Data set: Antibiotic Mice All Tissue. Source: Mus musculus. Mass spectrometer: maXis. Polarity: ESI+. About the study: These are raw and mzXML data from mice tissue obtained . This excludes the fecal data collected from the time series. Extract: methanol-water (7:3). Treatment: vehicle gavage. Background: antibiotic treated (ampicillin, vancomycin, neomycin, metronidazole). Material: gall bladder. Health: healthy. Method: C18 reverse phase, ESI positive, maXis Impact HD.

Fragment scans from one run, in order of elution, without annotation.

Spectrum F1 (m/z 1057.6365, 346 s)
143.0712 Th / 67; 257.1407 Th / 75; 337.2536 Th / 80; 413.3077 Th / 84; 431.3186 Th / 232; 432.3289 Th / 84; 462.2626 Th / 124; 463.2683 Th / 98; 464.2755 Th / 95; 480.2873 Th / 234; 481.2774 Th / 115; 498.2883 Th / 135; 502.2888 Th / 167; 504.3140 Th / 666; 505.3304 Th / 162; 506.2010 Th / 82; 506.3291 Th / 1000; 507.3236 Th / 454; 508.3310 Th / 78; 516.3000 Th / 121; 520.3096 Th / 94; 522.3254 Th / 234; 523.3369 Th / 68; 524.3375 Th / 282; 525.3395 Th / 175; 538.3124 Th / 106; 538.3602 Th / 77; 540.3264 Th / 153

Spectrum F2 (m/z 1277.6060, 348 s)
299.1371 Th / 337; 300.1478 Th / 49; 431.3005 Th / 20; 463.1590 Th / 35; 475.0647 Th / 33; 475.1699 Th / 1000; 476.1238 Th / 21; 476.1720 Th / 219; 477.1729 Th / 62; 494.2871 Th / 25; 585.2621 Th / 47; 586.2786 Th / 37; 607.2419 Th / 22; 761.1609 Th / 20; 761.2013 Th / 24; 761.2992 Th / 530; 762.2291 Th / 35; 762.3022 Th / 251; 763.3040 Th / 75; 764.3074 Th / 38; 783.2752 Th / 27

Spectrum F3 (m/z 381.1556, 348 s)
135.1146 Th / 78; 161.1316 Th / 62; 200.1255 Th / 58; 212.0851 Th / 70; 213.1031 Th / 55; 224.0914 Th / 51; 225.0965 Th / 59; 227.1203 Th / 219; 228.1214 Th / 58; 240.1261 Th / 74; 253.1319 Th / 61; 254.1307 Th / 49; 258.1029 Th / 61; 269.1218 Th / 72; 271.1114 Th / 105; 275.1249 Th / 77; 285.0838 Th / 55; 285.1229 Th / 130; 286.1273 Th / 391; 287.1035 Th / 58; 287.1425 Th / 220; 297.1260 Th / 89; 299.1367 Th / 1000; 300.1441 Th / 399; 301.1480 Th / 84; 345.2102 Th / 57; 365.3114 Th / 68; 379.2449 Th / 82

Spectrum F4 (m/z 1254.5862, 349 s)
147.1156 Th / 23; 287.1362 Th / 23; 298.7907 Th / 25; 299.1396 Th / 293; 300.1429 Th / 48; 313.1513 Th / 33; 314.1663 Th / 22; 463.1755 Th / 45; 475.0580 Th / 29; 475.1015 Th / 43; 475.1710 Th / 1000; 476.0859 Th / 22; 476.1749 Th / 325; 477.1396 Th / 25; 477.1800 Th / 62; 585.2719 Th / 58; 587.2738 Th / 23; 647.2690 Th / 32; 761.3042 Th / 321; 762.3111 Th / 189; 763.3171 Th / 40; 1168.3663 Th / 23

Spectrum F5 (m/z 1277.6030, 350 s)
158.0959 Th / 35; 299.1384 Th / 190; 301.1443 Th / 43; 301.2132 Th / 42; 313.1506 Th / 109; 367.2263 Th / 34; 423.3466 Th / 41; 431.3190 Th / 35; 465.1071 Th / 34; 475.1700 Th / 1000; 476.1033 Th / 47; 476.1739 Th / 286; 477.3573 Th / 35; 481.2878 Th / 49; 484.3194 Th / 34; 522.2916 Th / 34; 585.2656 Th / 62; 586.3016 Th / 39; 604.2761 Th / 36; 761.2336 Th / 68; 761.3084 Th / 356; 762.3103 Th / 118; 763.3177 Th / 48; 783.2834 Th / 61; 1055.5297 Th / 35; 1128.6548 Th / 35

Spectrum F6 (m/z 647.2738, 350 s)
115.0401 Th / 72; 136.0408 Th / 67; 184.0699 Th / 69; 190.0901 Th / 89; 191.0766 Th / 65; 199.0206 Th / 81; 213.1637 Th / 73; 215.0753 Th / 105; 215.1495 Th / 65; 229.0976 Th / 85; 255.1091 Th / 124; 259.1980 Th / 68; 271.0999 Th / 96; 284.1116 Th / 70; 299.0950 Th / 64; 299.1377 Th / 1000; 300.1342 Th / 121; 301.1485 Th / 71; 303.1355 Th / 91; 327.1396 Th / 89; 329.1379 Th / 74; 344.1740 Th / 67; 349.0568 Th / 69; 415.3127 Th / 71; 441.1677 Th / 109; 443.1739 Th / 126; 536.2053 Th / 70; 554.2533 Th / 116

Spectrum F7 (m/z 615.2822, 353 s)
113.0237 Th / 35; 134.0599 Th / 28; 151.0787 Th / 43; 163.1477 Th / 28; 179.0235 Th / 29; 184.0696 Th / 41; 205.1215 Th / 52; 205.1638 Th / 34; 217.0289 Th / 30; 225.1046 Th / 35; 239.1126 Th / 31; 239.1770 Th / 32; 243.1217 Th / 35; 253.1334 Th / 34; 255.1126 Th / 37; 285.1227 Th / 103; 299.1360 Th / 53; 301.1222 Th / 47; 303.1336 Th / 36; 313.1540 Th / 1000; 313.3040 Th / 34; 314.1196 Th / 36; 314.1580 Th / 280; 383.3403 Th / 32; 532.2391 Th / 59; 534.2695 Th / 43; 551.2587 Th / 58; 571.2512 Th / 28

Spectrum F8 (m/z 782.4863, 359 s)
85.0265 Th / 21; 184.0721 Th / 114; 368.2788 Th / 1000; 369.2837 Th / 204; 370.2839 Th / 21

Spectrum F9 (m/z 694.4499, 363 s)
107.0840 Th / 53; 110.0716 Th / 478; 155.1172 Th / 41; 167.0932 Th / 43; 173.1317 Th / 64; 181.1048 Th / 42; 184.0539 Th / 47; 184.0721 Th / 120; 187.1507 Th / 41; 204.1413 Th / 48; 209.1027 Th / 64; 227.0799 Th / 46; 227.1125 Th / 1000; 228.1146 Th / 83; 237.0982 Th / 57; 267.0964 Th / 43; 326.1807 Th / 88; 369.2732 Th / 133; 370.2675 Th / 44; 404.3387 Th / 48; 406.1341 Th / 57; 422.3439 Th / 43; 427.2303 Th / 81; 463.0849 Th / 47; 577.3888 Th / 44; 605.3463 Th / 40; 606.4199 Th / 54; 694.4512 Th / 271

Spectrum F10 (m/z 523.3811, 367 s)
95.0856 Th / 48; 105.0681 Th / 58; 106.0506 Th / 86; 107.0797 Th / 69; 121.1042 Th / 106; 123.1140 Th / 70; 129.0726 Th / 51; 131.0899 Th / 62; 145.1025 Th / 62; 151.0719 Th / 46; 161.1266 Th / 125; 165.0908 Th / 154; 177.0898 Th / 65; 184.0307 Th / 57; 184.0741 Th / 1000; 185.0752 Th / 233; 186.0779 Th / 205; 186.1404 Th / 58; 187.0793 Th / 68; 187.1483 Th / 76; 201.1669 Th / 77; 213.1669 Th / 87; 229.1991 Th / 62; 241.1884 Th / 48; 245.1481 Th / 48; 292.1204 Th / 48; 335.2610 Th / 51; 520.2676 Th / 49

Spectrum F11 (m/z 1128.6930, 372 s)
399.3279 Th / 169; 400.3290 Th / 48; 417.3009 Th / 23; 417.3348 Th / 67; 435.3507 Th / 41; 462.2671 Th / 55; 463.2793 Th / 20; 480.2756 Th / 92; 481.2802 Th / 45; 498.2897 Th / 148; 499.2917 Th / 37; 516.2955 Th / 169; 517.3033 Th / 40; 518.3231 Th / 1000; 519.3292 Th / 256; 520.3284 Th / 62; 633.3526 Th / 23; 950.6378 Th / 22

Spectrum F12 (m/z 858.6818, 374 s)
113.0953 Th / 24; 349.2906 Th / 77; 367.2988 Th / 651; 368.3053 Th / 191; 369.3031 Th / 26; 385.3092 Th / 1000; 386.3135 Th / 267; 387.3174 Th / 43; 403.3192 Th / 311; 404.3220 Th / 75; 421.3296 Th / 115; 422.3365 Th / 50; 438.3561 Th / 255; 439.3604 Th / 99; 841.6433 Th / 21

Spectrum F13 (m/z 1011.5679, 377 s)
126.0137 Th / 83; 316.1716 Th / 58; 337.2518 Th / 98; 355.2540 Th / 110; 361.2745 Th / 139; 462.2626 Th / 281; 463.2701 Th / 87; 464.2905 Th / 73; 478.1959 Th / 110; 478.2573 Th / 279; 479.2707 Th / 99; 480.1524 Th / 57; 480.2789 Th / 1000; 481.2805 Th / 450; 482.2836 Th / 75; 494.3193 Th / 141; 496.1686 Th / 57; 496.2718 Th / 254; 497.2810 Th / 83; 498.2921 Th / 585; 499.2855 Th / 181; 500.2934 Th / 54; 502.2879 Th / 70; 514.2984 Th / 70; 515.2803 Th / 73; 516.3054 Th / 125; 993.5477 Th / 85; 994.5494 Th / 55

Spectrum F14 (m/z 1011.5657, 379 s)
126.0220 Th / 154; 165.0949 Th / 72; 184.0729 Th / 160; 355.2591 Th / 133; 361.2689 Th / 134; 385.2718 Th / 160; 415.3144 Th / 90; 460.2488 Th / 150; 462.2709 Th / 389; 463.2680 Th / 107; 464.2937 Th / 91; 478.2591 Th / 270; 480.2789 Th / 1000; 481.2853 Th / 426; 482.2762 Th / 109; 496.2661 Th / 381; 497.2803 Th / 129; 498.2855 Th / 415; 499.2870 Th / 96; 514.2944 Th / 217; 515.2862 Th / 148; 516.2907 Th / 101; 519.3372 Th / 61; 526.2878 Th / 103; 528.4109 Th / 63; 581.3351 Th / 93; 993.5603 Th / 106; 994.5870 Th / 64

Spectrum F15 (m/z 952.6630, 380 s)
184.0731 Th / 749; 185.0756 Th / 44; 502.3298 Th / 20; 520.3386 Th / 1000; 521.3424 Th / 281; 522.3451 Th / 47

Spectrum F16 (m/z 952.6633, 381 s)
184.0731 Th / 896; 185.0757 Th / 47; 502.3298 Th / 22; 520.3395 Th / 1000; 521.3426 Th / 259; 522.3454 Th / 47

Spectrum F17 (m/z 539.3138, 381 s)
86.0955 Th / 67; 104.1056 Th / 232; 105.1086 Th / 29; 146.9821 Th / 591; 147.1122 Th / 31; 184.0729 Th / 1000; 185.0694 Th / 44; 201.1361 Th / 28; 240.1025 Th / 308; 241.1018 Th / 71; 269.9903 Th / 30; 337.1747 Th / 32; 337.2735 Th / 582; 338.2781 Th / 82; 343.2094 Th / 34; 359.2491 Th / 55; 367.2048 Th / 38; 374.1867 Th / 41; 381.2103 Th / 28; 471.1578 Th / 30; 473.1991 Th / 29; 473.3345 Th / 30; 483.1890 Th / 31; 483.2477 Th / 833; 484.2470 Th / 64; 502.2475 Th / 31; 510.2128 Th / 38; 520.3452 Th / 84

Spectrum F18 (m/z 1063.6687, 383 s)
104.1089 Th / 25; 124.9984 Th / 32; 184.0737 Th / 1000; 185.0750 Th / 66; 385.2757 Th / 25; 502.3061 Th / 30; 505.2953 Th / 22; 520.3383 Th / 271; 521.3467 Th / 61; 522.3287 Th / 22; 526.2959 Th / 30; 526.3255 Th / 31; 528.3046 Th / 20; 544.3380 Th / 418; 545.3380 Th / 173; 546.3400 Th / 59; 548.2833 Th / 30; 566.3320 Th / 58; 567.3127 Th / 36; 568.3436 Th / 164; 569.3386 Th / 54; 590.3202 Th / 82; 1058.2990 Th / 22; 1063.6763 Th / 75

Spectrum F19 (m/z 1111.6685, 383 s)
184.0728 Th / 1000; 185.0799 Th / 86; 361.2758 Th / 64; 385.2771 Th / 28; 423.3135 Th / 30; 466.3032 Th / 27; 478.2867 Th / 53; 499.2939 Th / 37; 502.2495 Th / 37; 502.2994 Th / 209; 503.2873 Th / 37; 520.3322 Th / 86; 526.2904 Th / 66; 526.3425 Th / 27; 531.2427 Th / 46; 542.3071 Th / 46; 544.3415 Th / 668; 545.3475 Th / 228; 546.3484 Th / 58; 550.3218 Th / 28; 558.3549 Th / 30; 566.3173 Th / 39; 568.3383 Th / 528; 569.3393 Th / 246; 570.3400 Th / 58; 590.3298 Th / 61; 591.3260 Th / 48; 1111.6687 Th / 232

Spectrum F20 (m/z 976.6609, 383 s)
184.0732 Th / 1000; 185.0827 Th / 52; 186.0809 Th / 20; 198.0509 Th / 26; 216.0644 Th / 22; 354.2722 Th / 31; 361.2697 Th / 38; 385.2749 Th / 328; 386.2761 Th / 28; 478.2876 Th / 43; 502.2851 Th / 44; 508.2806 Th / 110; 509.2434 Th / 25; 510.2855 Th / 31; 524.2720 Th / 26; 526.2924 Th / 719; 527.2969 Th / 230; 528.2976 Th / 51; 544.2579 Th / 31; 544.3400 Th / 786; 545.3452 Th / 281; 546.3475 Th / 52

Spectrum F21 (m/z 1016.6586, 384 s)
104.1065 Th / 48; 126.0215 Th / 32; 184.0726 Th / 884; 185.0761 Th / 39; 414.3202 Th / 27; 423.3355 Th / 27; 424.3146 Th / 28; 462.2638 Th / 60; 463.2707 Th / 41; 464.2723 Th / 32; 480.2766 Th / 114; 481.2870 Th / 66; 482.2693 Th / 34; 496.2665 Th / 31; 497.2637 Th / 55; 498.2664 Th / 27; 500.2886 Th / 35; 514.2773 Th / 34; 516.3056 Th / 42; 520.3448 Th / 82; 550.3463 Th / 29; 564.3359 Th / 30; 566.3181 Th / 57; 568.2429 Th / 42; 568.3391 Th / 1000; 569.3469 Th / 287; 570.2878 Th / 36; 570.3420 Th / 83

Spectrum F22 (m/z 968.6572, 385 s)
104.1059 Th / 69; 184.0734 Th / 128; 502.3253 Th / 29; 520.3395 Th / 1000; 521.3427 Th / 310; 522.3448 Th / 46

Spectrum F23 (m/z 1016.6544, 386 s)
86.1004 Th / 60; 104.1011 Th / 148; 184.0719 Th / 234; 337.2715 Th / 56; 405.3106 Th / 53; 463.2803 Th / 57; 479.2845 Th / 53; 480.2854 Th / 93; 481.2618 Th / 74; 497.2645 Th / 101; 520.3389 Th / 876; 521.3441 Th / 291; 522.3485 Th / 88; 542.3206 Th / 93; 545.3554 Th / 79; 550.2944 Th / 58; 550.3373 Th / 75; 567.3489 Th / 56; 568.2880 Th / 71; 568.3409 Th / 1000; 569.2831 Th / 61; 569.3406 Th / 309; 570.3483 Th / 108

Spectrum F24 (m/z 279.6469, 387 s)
86.0960 Th / 125; 95.0838 Th / 115; 104.1079 Th / 454; 112.9926 Th / 380; 125.0007 Th / 249; 130.9969 Th / 57; 135.1107 Th / 53; 136.9290 Th / 72; 149.0101 Th / 72; 154.9436 Th / 67; 162.9479 Th / 174; 166.0219 Th / 51; 166.0664 Th / 50; 172.9483 Th / 109; 180.9586 Th / 126; 184.0733 Th / 1000; 185.0764 Th / 108; 186.0837 Th / 49; 190.9630 Th / 190; 192.9579 Th / 60; 198.9679 Th / 241; 210.9699 Th / 120; 216.9771 Th / 204; 217.9778 Th / 60; 224.1030 Th / 50; 228.9832 Th / 88; 246.9839 Th / 84; 258.0389 Th / 59

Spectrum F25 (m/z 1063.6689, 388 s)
104.1065 Th / 161; 184.0727 Th / 115; 520.3411 Th / 1000; 521.3447 Th / 271; 522.3492 Th / 34; 526.3419 Th / 26; 542.3268 Th / 43; 544.2429 Th / 23; 544.3410 Th / 952; 545.3444 Th / 318; 546.3468 Th / 59; 568.3505 Th / 27; 623.4462 Th / 31; 647.4421 Th / 24; 1063.6742 Th / 319

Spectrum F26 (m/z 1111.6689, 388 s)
86.0864 Th / 37; 104.1076 Th / 202; 184.0728 Th / 261; 385.2690 Th / 47; 413.2753 Th / 38; 483.2484 Th / 36; 520.3430 Th / 299; 521.3458 Th / 43; 531.2522 Th / 39; 538.2708 Th / 45; 542.3256 Th / 161; 543.3354 Th / 76; 544.3417 Th / 1000; 545.3426 Th / 246; 546.3643 Th / 59; 550.3218 Th / 36; 558.3403 Th / 33; 566.3268 Th / 120; 568.3359 Th / 663; 569.3390 Th / 188; 570.3393 Th / 65; 590.3128 Th / 36; 591.2927 Th / 47; 671.3759 Th / 33; 672.4344 Th / 34; 1111.6582 Th / 214

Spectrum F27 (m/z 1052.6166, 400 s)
104.1061 Th / 108; 184.0743 Th / 91; 478.3261 Th / 29; 479.3317 Th / 22; 496.3406 Th / 1000; 497.3425 Th / 270; 498.3450 Th / 48; 518.3177 Th / 54; 519.3220 Th / 23; 546.3472 Th / 36; 547.3632 Th / 29

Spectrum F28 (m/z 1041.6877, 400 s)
104.1068 Th / 120; 184.0719 Th / 99; 478.3261 Th / 26; 496.3387 Th / 1000; 497.3412 Th / 288; 498.3449 Th / 41; 510.3556 Th / 21; 518.3073 Th / 25; 528.3478 Th / 40; 546.3544 Th / 879; 547.3559 Th / 269; 548.3603 Th / 45; 599.4420 Th / 29; 649.4490 Th / 24; 1041.6876 Th / 442

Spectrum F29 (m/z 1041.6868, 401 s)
104.1063 Th / 155; 184.0708 Th / 125; 478.3260 Th / 31; 496.3385 Th / 1000; 497.3425 Th / 235; 498.3452 Th / 56; 510.3556 Th / 22; 518.3184 Th / 28; 528.3360 Th / 22; 544.3413 Th / 23; 546.3557 Th / 835; 547.3553 Th / 270; 548.3619 Th / 58; 599.4316 Th / 31; 1041.6865 Th / 362

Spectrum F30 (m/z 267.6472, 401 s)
86.0967 Th / 97; 104.1080 Th / 333; 109.0676 Th / 43; 112.9480 Th / 44; 112.9907 Th / 150; 118.9157 Th / 99; 124.9999 Th / 167; 125.0581 Th / 54; 131.0025 Th / 42; 135.0016 Th / 48; 136.9294 Th / 121; 149.0108 Th / 113; 151.0102 Th / 45; 154.0211 Th / 46; 154.9428 Th / 112; 162.9494 Th / 127; 174.9902 Th / 58; 184.0734 Th / 1000; 185.0772 Th / 112; 190.9632 Th / 253; 192.9565 Th / 56; 198.9660 Th / 184; 216.9780 Th / 230; 218.9852 Th / 49; 222.0194 Th / 108; 228.9802 Th / 195; 246.9849 Th / 57; 253.1414 Th / 48

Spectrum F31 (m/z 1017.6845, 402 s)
86.0956 Th / 56; 104.1076 Th / 193; 105.1142 Th / 51; 107.0842 Th / 58; 151.1400 Th / 53; 184.0729 Th / 906; 258.1308 Th / 59; 303.1495 Th / 53; 440.3232 Th / 52; 459.2527 Th / 61; 478.3395 Th / 69; 480.2766 Th / 76; 496.3388 Th / 1000; 497.3396 Th / 294; 498.3479 Th / 58; 499.3496 Th / 54; 500.3456 Th / 62; 513.2977 Th / 54; 518.3184 Th / 358; 519.3170 Th / 110; 520.3345 Th / 176; 522.2571 Th / 54; 522.3537 Th / 713; 523.3572 Th / 261; 567.3455 Th / 51; 1013.6683 Th / 57; 1015.6825 Th / 71; 1017.6942 Th / 179

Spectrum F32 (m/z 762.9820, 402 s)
104.1034 Th / 47; 129.0335 Th / 48; 165.0910 Th / 49; 184.0746 Th / 1000; 185.0782 Th / 147; 186.0776 Th / 58; 299.1370 Th / 72; 308.0996 Th / 70; 415.3539 Th / 50; 459.2557 Th / 47; 475.1735 Th / 84; 476.1705 Th / 53; 496.3319 Th / 51; 759.5908 Th / 107; 760.5930 Th / 76

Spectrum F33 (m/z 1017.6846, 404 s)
86.0974 Th / 58; 104.1064 Th / 130; 184.0729 Th / 867; 185.0831 Th / 77; 258.1075 Th / 42; 438.3028 Th / 66; 462.2710 Th / 43; 480.3029 Th / 52; 496.3400 Th / 675; 497.3435 Th / 154; 498.3464 Th / 59; 499.2994 Th / 49; 505.2945 Th / 39; 522.3546 Th / 1000; 523.3587 Th / 226; 524.3669 Th / 73; 544.3267 Th / 104; 545.3821 Th / 44; 562.2863 Th / 39; 625.4693 Th / 40

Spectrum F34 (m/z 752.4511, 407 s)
107.0743 Th / 42; 130.0540 Th / 37; 145.0987 Th / 28; 161.0447 Th / 28; 163.0212 Th / 28; 165.0874 Th / 304; 170.0311 Th / 33; 179.0478 Th / 192; 180.0584 Th / 33; 184.0735 Th / 412; 205.1244 Th / 62; 206.1640 Th / 28; 215.1630 Th / 28; 233.0643 Th / 139; 243.1850 Th / 34; 272.1024 Th / 29; 308.0897 Th / 1000; 309.0909 Th / 85; 310.0816 Th / 50; 311.0904 Th / 41; 362.9685 Th / 28; 363.2775 Th / 42; 427.3510 Th / 71; 428.3586 Th / 38; 622.2914 Th / 28

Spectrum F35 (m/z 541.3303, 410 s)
86.0982 Th / 27; 104.1069 Th / 1000; 105.1084 Th / 81; 122.1035 Th / 21; 146.9831 Th / 87; 184.0728 Th / 192; 240.0973 Th / 64; 247.1054 Th / 20; 254.9809 Th / 28; 314.0721 Th / 33; 334.9609 Th / 23; 339.2944 Th / 148; 445.1969 Th / 49; 475.2067 Th / 39; 476.2219 Th / 28; 483.2477 Th / 32; 485.2636 Th / 906; 486.2754 Th / 48; 504.2784 Th / 130; 504.3475 Th / 128; 505.2842 Th / 27; 505.3456 Th / 43; 505.3883 Th / 25; 520.6346 Th / 23; 528.2333 Th / 22; 541.3354 Th / 35

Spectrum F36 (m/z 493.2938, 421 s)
95.0919 Th / 55; 104.1046 Th / 142; 105.0638 Th / 38; 111.0850 Th / 66; 119.0837 Th / 50; 125.0003 Th / 132; 126.0250 Th / 40; 155.0148 Th / 80; 158.1091 Th / 38; 161.0911 Th / 45; 177.1667 Th / 60; 184.0481 Th / 66; 184.0736 Th / 1000; 217.1553 Th / 60; 227.1620 Th / 38; 256.0983 Th / 52; 258.1082 Th / 55; 314.2911 Th / 43; 326.0961 Th / 41; 339.2855 Th / 64; 475.2536 Th / 38; 478.3216 Th / 38

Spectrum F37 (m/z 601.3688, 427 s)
151.0817 Th / 64; 155.0024 Th / 85; 159.1116 Th / 65; 163.0733 Th / 59; 165.0893 Th / 246; 173.0218 Th / 118; 184.0745 Th / 112; 185.0976 Th / 84; 191.1810 Th / 82; 199.0188 Th / 223; 203.1778 Th / 98; 211.2089 Th / 66; 217.0298 Th / 86; 218.0261 Th / 60; 242.1528 Th / 63; 253.1371 Th / 64; 271.1124 Th / 57; 273.1866 Th / 64; 299.1187 Th / 57; 312.7951 Th / 65; 313.1548 Th / 1000; 314.1583 Th / 298; 341.3058 Th / 112; 425.3452 Th / 192; 426.3346 Th / 112; 427.3508 Th / 75; 441.8361 Th / 59; 479.2604 Th / 55

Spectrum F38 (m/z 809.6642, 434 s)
113.0956 Th / 65; 163.1486 Th / 32; 175.1437 Th / 26; 184.0726 Th / 1000; 185.0756 Th / 64; 189.1619 Th / 61; 201.1610 Th / 44; 203.1800 Th / 43; 215.1788 Th / 45; 241.1964 Th / 40; 259.2018 Th / 20; 281.2327 Th / 25; 297.2533 Th / 25; 351.2516 Th / 34; 351.3038 Th / 516; 352.3068 Th / 136; 353.3138 Th / 24; 369.3145 Th / 1000; 370.3195 Th / 279; 371.3187 Th / 47; 387.3260 Th / 124

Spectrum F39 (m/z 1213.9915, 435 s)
184.0725 Th / 65; 351.3051 Th / 212; 352.3143 Th / 39; 369.3156 Th / 1000; 370.3173 Th / 293; 371.3197 Th / 21; 387.3256 Th / 528; 388.3269 Th / 215; 389.3402 Th / 48; 405.3447 Th / 28; 406.3384 Th / 31; 546.3543 Th / 21; 773.6194 Th / 28; 792.6587 Th / 22; 806.5777 Th / 57; 808.5847 Th / 27; 809.6708 Th / 51

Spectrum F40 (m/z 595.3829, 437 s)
123.1187 Th / 28; 137.0577 Th / 320; 138.0609 Th / 36; 141.0234 Th / 33; 147.0443 Th / 23; 151.0765 Th / 32; 161.0594 Th / 60; 162.0701 Th / 20; 177.0896 Th / 218; 178.0929 Th / 22; 184.0722 Th / 63; 184.9255 Th / 22; 191.0786 Th / 24; 191.1034 Th / 116; 192.1220 Th / 21; 202.0618 Th / 28; 203.0717 Th / 120; 205.1201 Th / 24; 227.1215 Th / 25; 233.0792 Th / 67; 239.1180 Th / 25; 241.1305 Th / 26; 260.0578 Th / 28; 277.0672 Th / 66; 285.1517 Th / 28; 299.1366 Th / 52; 313.1530 Th / 1000; 344.2657 Th / 25

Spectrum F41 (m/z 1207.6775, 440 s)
313.1535 Th / 1000; 314.1554 Th / 193; 315.1490 Th / 26; 524.3652 Th / 21; 599.2849 Th / 199; 600.2841 Th / 83; 601.2882 Th / 22

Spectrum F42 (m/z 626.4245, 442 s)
86.0962 Th / 49; 141.0186 Th / 44; 151.0759 Th / 777; 152.0773 Th / 82; 165.0884 Th / 65; 167.0747 Th / 77; 175.0771 Th / 112; 176.0728 Th / 50; 177.0943 Th / 93; 184.0741 Th / 1000; 185.0778 Th / 99; 191.1064 Th / 146; 205.1201 Th / 49; 283.9923 Th / 47; 291.0834 Th / 90; 411.3615 Th / 53; 415.3378 Th / 53; 464.2039 Th / 47; 478.9940 Th / 112; 480.3582 Th / 90; 481.3747 Th / 44; 540.2676 Th / 48; 541.0117 Th / 53; 623.0306 Th / 258; 624.0368 Th / 148

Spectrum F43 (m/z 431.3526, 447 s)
81.0471 Th / 59; 95.0861 Th / 82; 109.1021 Th / 91; 137.0943 Th / 88; 165.0916 Th / 1000; 166.0968 Th / 243; 167.0490 Th / 57; 167.0679 Th / 83; 168.0819 Th / 52; 174.9532 Th / 44; 174.9846 Th / 57; 179.1072 Th / 105; 185.1316 Th / 52; 197.1166 Th / 41; 205.1215 Th / 58; 247.1365 Th / 44; 262.0502 Th / 46; 413.3096 Th / 41

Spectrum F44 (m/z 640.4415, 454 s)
95.0888 Th / 61; 119.0711 Th / 51; 136.1229 Th / 57; 141.0210 Th / 123; 152.0818 Th / 53; 153.1617 Th / 60; 165.0908 Th / 1000; 166.0913 Th / 132; 184.0718 Th / 569; 199.0178 Th / 61; 207.0684 Th / 51; 211.1371 Th / 59; 275.0727 Th / 54; 309.2053 Th / 52; 343.0976 Th / 53; 446.3509 Th / 62; 464.3036 Th / 51; 584.3318 Th / 57

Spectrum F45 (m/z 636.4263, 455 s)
99.0791 Th / 25; 121.1028 Th / 27; 124.9979 Th / 47; 135.1158 Th / 50; 163.1492 Th / 21; 165.0904 Th / 123; 175.1556 Th / 29; 184.0326 Th / 40; 184.0724 Th / 1000; 185.0731 Th / 105; 187.1442 Th / 21; 191.1813 Th / 24; 221.1475 Th / 22; 241.1985 Th / 45; 245.1451 Th / 23; 253.1995 Th / 28; 321.1436 Th / 23; 380.1778 Th / 20; 388.1966 Th / 22; 429.3733 Th / 25; 506.1922 Th / 22

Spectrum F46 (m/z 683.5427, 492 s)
111.0756 Th / 23; 125.0005 Th / 28; 184.0744 Th / 349; 185.0710 Th / 27; 189.1257 Th / 24; 225.0872 Th / 27; 244.0561 Th / 21; 353.2664 Th / 1000; 354.2722 Th / 177; 355.2712 Th / 44; 380.2691 Th / 24

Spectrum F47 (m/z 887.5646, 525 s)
86.0934 Th / 77; 95.0840 Th / 35; 109.1037 Th / 61; 133.1025 Th / 58; 146.9832 Th / 39; 184.0730 Th / 599; 185.0770 Th / 34; 203.1795 Th / 94; 245.2255 Th / 54; 269.2252 Th / 99; 283.0159 Th / 91; 284.0033 Th / 39; 287.2350 Th / 61; 341.3018 Th / 603; 342.3056 Th / 154; 343.3133 Th / 36; 361.2855 Th / 33; 385.2703 Th / 52; 387.2802 Th / 37; 502.3298 Th / 41; 625.5165 Th / 79; 626.5354 Th / 47; 627.4577 Th / 57; 627.5336 Th / 1000; 628.4300 Th / 40; 628.5414 Th / 385; 629.5381 Th / 158; 883.5945 Th / 36

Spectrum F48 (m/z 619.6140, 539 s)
109.1009 Th / 125; 121.1033 Th / 89; 125.1384 Th / 92; 146.0140 Th / 109; 205.9793 Th / 82; 252.9361 Th / 79; 269.9376 Th / 78; 288.9280 Th / 157; 289.9310 Th / 122; 290.9237 Th / 131; 293.2833 Th / 116; 307.0944 Th / 82; 310.2663 Th / 109; 310.3100 Th / 130; 333.9573 Th / 79; 337.9365 Th / 78; 373.9728 Th / 78; 393.9691 Th / 332; 413.9755 Th / 278; 415.9668 Th / 241; 442.3321 Th / 86; 455.9784 Th / 190; 475.9883 Th / 247; 477.9888 Th / 336; 478.9860 Th / 91; 540.0059 Th / 1000; 541.0010 Th / 137; 558.0132 Th / 308

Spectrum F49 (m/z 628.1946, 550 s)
167.0522 Th / 322; 223.0621 Th / 758; 224.0587 Th / 100; 225.0428 Th / 336; 226.0364 Th / 98; 266.9991 Th / 137; 267.9931 Th / 91; 281.0510 Th / 178; 283.0438 Th / 70; 285.0074 Th / 597; 286.0121 Th / 80; 297.0827 Th / 72; 299.0621 Th / 732; 299.1434 Th / 97; 300.0630 Th / 183; 301.0649 Th / 125; 305.1873 Th / 75; 331.1042 Th / 105; 355.0722 Th / 1000; 356.0715 Th / 269; 357.0522 Th / 150; 359.0293 Th / 366; 360.0350 Th / 190; 361.0184 Th / 73; 371.0918 Th / 190; 372.0944 Th / 82; 374.0725 Th / 88; 429.0833 Th / 168

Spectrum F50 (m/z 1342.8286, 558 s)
184.0718 Th / 279; 185.0726 Th / 37; 322.9377 Th / 29; 585.2745 Th / 29; 586.2780 Th / 29; 756.5476 Th / 260; 757.5573 Th / 88; 758.5616 Th / 1000; 759.5699 Th / 311; 760.5671 Th / 80; 780.5092 Th / 29; 916.4746 Th / 26

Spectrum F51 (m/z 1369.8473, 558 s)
184.0723 Th / 462; 185.0773 Th / 91; 186.0741 Th / 51; 299.1364 Th / 48; 520.6910 Th / 31; 597.4803 Th / 40; 780.6043 Th / 33; 781.5355 Th / 48; 782.5620 Th / 332; 783.5652 Th / 76; 784.4312 Th / 54; 784.4900 Th / 41; 784.5826 Th / 1000; 785.5363 Th / 109; 785.5928 Th / 260; 786.5984 Th / 184; 787.5997 Th / 72; 788.5392 Th / 30; 788.6208 Th / 74; 789.6021 Th / 56
